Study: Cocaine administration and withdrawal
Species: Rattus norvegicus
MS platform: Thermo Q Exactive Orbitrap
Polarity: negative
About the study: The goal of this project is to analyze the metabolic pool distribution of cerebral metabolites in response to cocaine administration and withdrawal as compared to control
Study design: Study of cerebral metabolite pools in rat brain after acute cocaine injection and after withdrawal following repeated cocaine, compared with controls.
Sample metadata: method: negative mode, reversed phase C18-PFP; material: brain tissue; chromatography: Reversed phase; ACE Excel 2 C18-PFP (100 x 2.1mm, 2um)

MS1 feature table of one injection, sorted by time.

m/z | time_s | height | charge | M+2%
335.4 | 343 | 1.2e4 | - | -
654.8 | 343 | 1.1e4 | - | -
337.5 | 343 | 8.8e3 | - | -
451.6 | 343 | 6.5e3 | - | -
426.7 | 343 | 6.2e3 | - | -
389.3 | 343 | 1.8e4 | - | -
866.3 | 343 | 1.3e4 | - | -
652.6 | 343 | 9.1e3 | - | -
709.3 | 343 | 8.8e3 | - | -
656.6 | 343 | 8.7e3 | - | -
419.5 | 343 | 7.9e3 | - | -
756.9 | 343 | 7.6e3 | - | -
536.7 | 343 | 7.0e3 | - | -
992.0 | 343 | 5.7e3 | - | -
561.6 | 343 | 3.3e4 | 1 | -
836.4 | 343 | 3.1e4 | - | -
690.8 | 343 | 2.0e4 | - | -
372.5 | 343 | 1.4e4 | - | -
713.6 | 343 | 6.1e3 | - | -
591.7 | 343 | 5.4e3 | - | -
604.1 | 344 | 3.3e4 | 1 | -
909.7 | 344 | 1.4e4 | - | -
711.8 | 344 | 1.3e4 | 1 | -
676.8 | 344 | 1.1e4 | 1 | -
947.8 | 344 | 1.0e4 | - | -
588.4 | 344 | 1.0e4 | - | -
703.6 | 344 | 9.8e3 | - | -
653.1 | 344 | 8.2e3 | - | -
720.7 | 344 | 7.7e3 | - | -
337.3 | 344 | 6.8e3 | - | -
746.8 | 344 | 6.0e3 | - | -
883.2 | 344 | 1.4e4 | - | -
799.6 | 344 | 9.2e3 | - | -
715.7 | 344 | 9.1e3 | - | -
840.6 | 344 | 8.5e3 | - | -
732.6 | 344 | 7.3e3 | - | -
416.7 | 344 | 6.4e3 | - | -
642.6 | 344 | 5.6e3 | - | -
639.1 | 345 | 2.8e4 | - | -
933.6 | 345 | 1.5e4 | - | -
